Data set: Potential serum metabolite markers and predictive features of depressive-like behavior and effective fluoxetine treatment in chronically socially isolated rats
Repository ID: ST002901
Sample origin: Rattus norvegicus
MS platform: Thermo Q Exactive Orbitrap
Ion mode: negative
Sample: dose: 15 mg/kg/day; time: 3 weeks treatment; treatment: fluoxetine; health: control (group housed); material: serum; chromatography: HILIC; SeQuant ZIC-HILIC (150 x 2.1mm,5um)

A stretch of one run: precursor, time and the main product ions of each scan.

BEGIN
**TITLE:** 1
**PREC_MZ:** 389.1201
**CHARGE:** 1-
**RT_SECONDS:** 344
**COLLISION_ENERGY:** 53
57.9419 346, 61.9882 999, 91.9728 635, 129.8977 373
END

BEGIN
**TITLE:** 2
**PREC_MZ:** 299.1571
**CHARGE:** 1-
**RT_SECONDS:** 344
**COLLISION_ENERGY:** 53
59.0137 815, 71.0376 885, 78.9693 801, 175.9008 999, 179.1170 955, 239.2602 911
282.9887 861
END

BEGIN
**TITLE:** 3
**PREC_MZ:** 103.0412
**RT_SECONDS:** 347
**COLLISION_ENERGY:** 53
57.0345 608, 59.0137 856, 73.0296 522, 91.9743 768, 103.0412 999
END

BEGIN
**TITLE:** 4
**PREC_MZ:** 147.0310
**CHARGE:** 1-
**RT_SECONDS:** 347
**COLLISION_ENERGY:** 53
52.0426 256, 71.0140 847, 75.0091 458, 89.0252 999, 131.0364 485
END

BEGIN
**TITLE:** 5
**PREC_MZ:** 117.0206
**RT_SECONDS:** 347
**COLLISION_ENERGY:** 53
54.0764 205, 73.0296 896, 74.9022 240, 99.9269 999
END

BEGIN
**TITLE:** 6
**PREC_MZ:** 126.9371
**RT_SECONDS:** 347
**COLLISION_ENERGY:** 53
53.3500 193, 71.4220 191, 82.9468 267, 90.7927 224, 91.9747 999
END

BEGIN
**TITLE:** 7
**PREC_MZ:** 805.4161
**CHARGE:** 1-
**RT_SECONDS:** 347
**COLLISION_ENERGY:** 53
79.9577 999, 94.0155 88, 276.9864 96, 319.2004 93, 463.9698 105, 501.8799 114
512.2706 751, 657.9458 132, 743.8895 117
END

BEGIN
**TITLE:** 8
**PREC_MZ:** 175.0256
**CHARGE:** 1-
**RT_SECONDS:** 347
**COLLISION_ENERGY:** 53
64.0691 617, 65.8942 746, 91.9744 999, 165.1117 793
END

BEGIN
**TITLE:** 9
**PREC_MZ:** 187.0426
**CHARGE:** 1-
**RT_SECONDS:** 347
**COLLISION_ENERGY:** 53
73.8959 152, 85.9135 138, 115.0223 999, 187.0427 775
END

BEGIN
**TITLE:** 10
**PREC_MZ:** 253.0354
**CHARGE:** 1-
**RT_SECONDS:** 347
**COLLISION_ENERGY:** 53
58.0790 699, 69.9592 727, 91.9748 999, 95.0326 748, 186.1021 927
END

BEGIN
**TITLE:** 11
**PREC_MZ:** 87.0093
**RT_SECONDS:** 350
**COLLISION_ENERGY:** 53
65.3830 204, 65.7459 223, 75.2845 196, 80.5866 191, 87.0094 999
END

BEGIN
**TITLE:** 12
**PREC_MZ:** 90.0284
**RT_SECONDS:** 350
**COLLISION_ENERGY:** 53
51.8272 34, 53.5087 37, 64.5328 39, 67.7002 42, 90.0285 999
END

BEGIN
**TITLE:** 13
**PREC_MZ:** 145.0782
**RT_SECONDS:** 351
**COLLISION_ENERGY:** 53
56.1777 51, 56.2751 46, 56.8967 49, 60.4809 51, 95.3794 54, 105.4730 50
113.4083 56, 123.5843 52, 145.0784 999
END

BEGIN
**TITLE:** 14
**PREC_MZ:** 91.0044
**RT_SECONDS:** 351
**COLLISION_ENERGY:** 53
52.3144 692, 54.3917 853, 61.9925 694, 66.8655 999, 77.5655 913, 85.3008 905
END

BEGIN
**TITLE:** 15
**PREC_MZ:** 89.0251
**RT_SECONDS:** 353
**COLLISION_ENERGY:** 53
71.0137 26, 87.0093 14, 89.0251 999
END

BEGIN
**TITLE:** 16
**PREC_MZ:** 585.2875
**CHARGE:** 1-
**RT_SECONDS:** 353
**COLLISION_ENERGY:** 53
59.0136 567, 91.9760 478, 110.0986 606, 152.1091 418, 172.0986 498, 292.1400 999
END

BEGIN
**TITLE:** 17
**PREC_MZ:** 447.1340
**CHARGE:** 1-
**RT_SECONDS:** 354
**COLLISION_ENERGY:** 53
78.9594 999, 149.0022 90, 150.0049 39, 184.1356 27, 388.3379 29
END

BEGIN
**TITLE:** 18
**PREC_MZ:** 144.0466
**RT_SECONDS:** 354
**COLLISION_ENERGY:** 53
91.9751 64, 134.8303 62, 142.0234 59, 144.0468 999
END

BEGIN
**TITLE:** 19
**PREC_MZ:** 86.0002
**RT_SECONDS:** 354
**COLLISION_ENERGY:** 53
53.3272 217, 86.0002 999
END

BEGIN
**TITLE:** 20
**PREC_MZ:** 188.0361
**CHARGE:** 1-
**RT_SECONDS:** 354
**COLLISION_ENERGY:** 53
56.0785 49, 60.4997 42, 65.9985 51, 69.8340 43, 73.2548 41, 100.3750 50
144.0467 999, 186.3390 51
END

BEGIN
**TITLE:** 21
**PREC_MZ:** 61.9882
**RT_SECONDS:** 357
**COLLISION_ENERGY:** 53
61.9883 999
END

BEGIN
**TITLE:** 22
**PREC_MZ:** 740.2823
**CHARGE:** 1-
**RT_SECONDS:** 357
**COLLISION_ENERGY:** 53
62.9638 39, 78.9594 999, 91.9745 64, 149.0021 93, 266.1951 34, 335.8856 38
447.1342 379
END

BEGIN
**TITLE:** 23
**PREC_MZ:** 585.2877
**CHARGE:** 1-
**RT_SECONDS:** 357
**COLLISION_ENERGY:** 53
59.8924 483, 79.9576 630, 91.1094 555, 136.8740 530, 178.0217 565, 266.8603 613
292.1403 999
END

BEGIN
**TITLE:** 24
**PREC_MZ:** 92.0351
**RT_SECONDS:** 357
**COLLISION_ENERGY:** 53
51.3117 232, 53.1308 178, 58.1538 226, 75.4328 199, 92.0350 999
END

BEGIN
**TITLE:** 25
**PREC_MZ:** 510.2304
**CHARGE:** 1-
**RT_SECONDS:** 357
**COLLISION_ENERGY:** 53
51.9788 523, 79.9577 698, 91.9716 568, 91.9767 999, 152.9041 612, 241.0906 750
314.2294 760, 362.9590 645
END

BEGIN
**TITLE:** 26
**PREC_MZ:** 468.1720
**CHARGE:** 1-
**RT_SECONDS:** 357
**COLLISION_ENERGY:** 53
53.1194 697, 58.2803 708, 58.5275 646, 60.2622 730, 65.8855 796, 70.4745 833
116.0622 891, 129.4418 845, 331.5025 999, 454.7689 941
END

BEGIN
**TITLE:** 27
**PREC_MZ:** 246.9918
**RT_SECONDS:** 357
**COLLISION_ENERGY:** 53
84.1147 60, 93.1014 56, 97.9144 60, 122.0389 106, 123.0465 999, 179.8442 60
183.1519 62, 192.8542 73, 246.9918 166
END

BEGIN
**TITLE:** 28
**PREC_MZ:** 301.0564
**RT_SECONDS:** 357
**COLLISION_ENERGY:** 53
55.0665 530, 58.0300 556, 71.0140 999, 91.9769 727, 301.0573 958
END

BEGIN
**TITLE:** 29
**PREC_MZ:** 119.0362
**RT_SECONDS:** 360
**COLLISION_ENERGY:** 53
70.4917 185, 70.7015 185, 72.9933 469, 75.0089 402, 119.0364 999
END

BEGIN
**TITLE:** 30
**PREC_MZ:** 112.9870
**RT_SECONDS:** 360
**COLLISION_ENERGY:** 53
50.8511 231, 55.3760 208, 60.3500 248, 63.1116 244, 68.9958 999
END

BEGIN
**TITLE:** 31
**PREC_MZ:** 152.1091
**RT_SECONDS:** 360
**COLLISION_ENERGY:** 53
50.5989 426, 90.7977 497, 91.9743 999, 93.3723 498, 96.1510 475, 104.7530 606
120.9189 436, 145.0287 470
END

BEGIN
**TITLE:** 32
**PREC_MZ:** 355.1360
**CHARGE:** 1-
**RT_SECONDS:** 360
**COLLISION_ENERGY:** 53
61.9882 999, 65.8952 203, 91.9769 277, 314.9853 280
END

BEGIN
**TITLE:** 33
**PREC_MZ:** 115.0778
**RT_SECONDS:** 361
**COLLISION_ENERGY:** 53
51.0033 798, 94.8123 794, 104.9961 882, 108.5945 999
END

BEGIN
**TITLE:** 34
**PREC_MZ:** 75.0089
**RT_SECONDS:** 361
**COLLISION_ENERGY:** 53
54.8394 177, 75.0088 999
END

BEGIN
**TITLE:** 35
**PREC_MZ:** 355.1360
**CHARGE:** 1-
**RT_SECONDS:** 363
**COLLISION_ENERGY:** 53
51.9482 85, 57.9541 83, 59.0581 86, 61.9883 999, 91.9766 117, 255.1564 87
303.1700 92
END

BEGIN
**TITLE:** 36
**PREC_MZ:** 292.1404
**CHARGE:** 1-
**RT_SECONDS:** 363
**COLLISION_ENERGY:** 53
55.8959 489, 59.0138 740, 66.0350 529, 79.9579 950, 91.9731 685, 96.9613 999
173.1033 829, 266.0751 642
END

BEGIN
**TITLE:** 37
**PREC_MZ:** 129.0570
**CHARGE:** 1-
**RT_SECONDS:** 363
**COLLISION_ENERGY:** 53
57.7806 590, 76.9523 680, 81.8726 694, 84.9438 999, 85.3477 710, 117.1830 705
END

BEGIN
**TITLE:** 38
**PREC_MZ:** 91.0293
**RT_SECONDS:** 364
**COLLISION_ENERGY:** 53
55.8508 200, 62.1721 190, 74.3005 193, 91.0294 999
END

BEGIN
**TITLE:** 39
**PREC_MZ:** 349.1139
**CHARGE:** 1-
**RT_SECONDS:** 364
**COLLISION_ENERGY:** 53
50.8225 798, 59.6282 726, 64.8471 709, 74.0417 815, 85.6854 881, 120.6964 840
147.2643 999, 223.1063 887
END

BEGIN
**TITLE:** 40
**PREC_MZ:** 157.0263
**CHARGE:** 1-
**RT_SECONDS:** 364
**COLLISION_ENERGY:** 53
51.6335 827, 55.5545 789, 57.8461 889, 58.2091 865, 58.3258 915, 64.4163 777
70.0359 878, 70.4122 979, 113.2821 985, 146.9373 999
END

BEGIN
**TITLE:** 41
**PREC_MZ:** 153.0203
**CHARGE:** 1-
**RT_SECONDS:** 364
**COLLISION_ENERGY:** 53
108.0232 413, 109.0308 999, 142.9471 195, 153.0210 241
END

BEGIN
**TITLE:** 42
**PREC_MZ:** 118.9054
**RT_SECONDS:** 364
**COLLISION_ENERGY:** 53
61.0211 394, 72.9932 999, 75.0090 679
END

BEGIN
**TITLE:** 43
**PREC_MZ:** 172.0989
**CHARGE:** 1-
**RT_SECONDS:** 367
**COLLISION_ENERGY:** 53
91.9730 289, 110.0987 999, 113.0675 234, 115.0779 757, 131.9130 219, 159.9283 209
172.0989 372
END

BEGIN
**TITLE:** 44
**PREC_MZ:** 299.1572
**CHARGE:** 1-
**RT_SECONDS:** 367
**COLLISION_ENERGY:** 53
59.0137 941, 116.1132 999, 173.0809 851, 194.1380 848
END

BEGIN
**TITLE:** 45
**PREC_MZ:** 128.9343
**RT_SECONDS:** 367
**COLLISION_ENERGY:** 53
52.3969 369, 60.6089 373, 63.1572 392, 66.3818 388, 91.9714 458, 91.9763 999
93.4723 440, 95.4010 407
END

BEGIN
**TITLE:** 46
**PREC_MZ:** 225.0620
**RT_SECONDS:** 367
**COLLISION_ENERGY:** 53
52.9832 704, 61.7759 810, 62.6006 795, 85.2990 997, 113.0488 875, 153.6795 999
198.3587 883
END

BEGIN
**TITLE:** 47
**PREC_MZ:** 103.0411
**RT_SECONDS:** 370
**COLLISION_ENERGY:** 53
57.0344 889, 59.0136 911, 73.0299 667, 103.0414 999
END

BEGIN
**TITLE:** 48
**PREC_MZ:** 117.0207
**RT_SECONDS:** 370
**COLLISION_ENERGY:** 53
71.0401 222, 71.0502 265, 73.0298 688, 99.9268 999
END

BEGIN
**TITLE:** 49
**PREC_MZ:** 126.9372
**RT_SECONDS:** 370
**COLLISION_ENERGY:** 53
50.4018 499, 55.1276 556, 62.8107 520, 82.9469 817, 91.9756 999
END

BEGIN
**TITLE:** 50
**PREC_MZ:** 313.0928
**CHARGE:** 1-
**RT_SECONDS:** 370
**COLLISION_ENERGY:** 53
59.0137 208, 71.0138 129, 122.0386 420, 137.0620 999, 313.0920 310
END

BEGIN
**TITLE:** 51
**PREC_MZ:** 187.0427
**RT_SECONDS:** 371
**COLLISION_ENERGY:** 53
83.9205 156, 91.9752 323, 104.0667 143, 115.0222 937, 187.0424 999
END

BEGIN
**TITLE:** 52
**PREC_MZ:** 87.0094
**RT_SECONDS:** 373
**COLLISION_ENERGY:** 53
64.8938 143, 68.4872 162, 75.3458 162, 87.0094 999
END

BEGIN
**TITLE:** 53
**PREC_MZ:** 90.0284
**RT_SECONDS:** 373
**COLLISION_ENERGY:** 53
54.1400 43, 57.2243 34, 61.3052 35, 64.5747 34, 67.8243 35, 72.6714 31
90.0286 999
END

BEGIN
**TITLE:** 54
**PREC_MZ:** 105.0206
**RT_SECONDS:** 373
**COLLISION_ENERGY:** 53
59.0138 193, 72.9933 411, 75.0089 279, 105.0206 999
END

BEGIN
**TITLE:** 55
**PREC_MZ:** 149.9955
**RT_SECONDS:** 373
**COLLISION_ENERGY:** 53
78.0634 286, 91.9762 625, 106.0058 422, 149.9961 999
END

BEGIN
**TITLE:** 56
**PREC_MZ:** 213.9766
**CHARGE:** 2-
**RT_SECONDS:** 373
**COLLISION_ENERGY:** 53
63.0242 167, 64.9847 130, 79.9577 999, 91.9739 265, 104.5843 124, 117.0361 280
119.8645 136, 134.0204 290, 173.9986 406, 242.5158 140, 268.0382 325, 272.6581 129
274.6071 162, 380.7045 152
END

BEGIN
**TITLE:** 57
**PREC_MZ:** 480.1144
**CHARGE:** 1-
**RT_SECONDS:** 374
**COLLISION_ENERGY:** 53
56.9451 284, 61.9882 999, 167.0904 240, 173.1392 287, 175.1295 254
END

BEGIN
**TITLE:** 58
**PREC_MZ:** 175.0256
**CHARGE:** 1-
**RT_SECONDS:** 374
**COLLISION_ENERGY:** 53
114.6331 950, 152.3430 999, 163.4708 953, 173.4837 910
END

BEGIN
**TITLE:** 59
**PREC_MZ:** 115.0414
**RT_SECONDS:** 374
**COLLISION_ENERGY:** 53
62.1535 705, 66.8264 798, 70.3693 873, 71.7673 731, 76.9511 846, 77.0607 817
99.5826 999, 108.3499 820, 112.8459 922
END

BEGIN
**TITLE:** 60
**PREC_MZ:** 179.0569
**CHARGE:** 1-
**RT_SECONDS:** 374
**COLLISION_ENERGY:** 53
57.9757 999, 59.2935 581, 62.0926 572, 85.6806 605, 103.8124 656
END
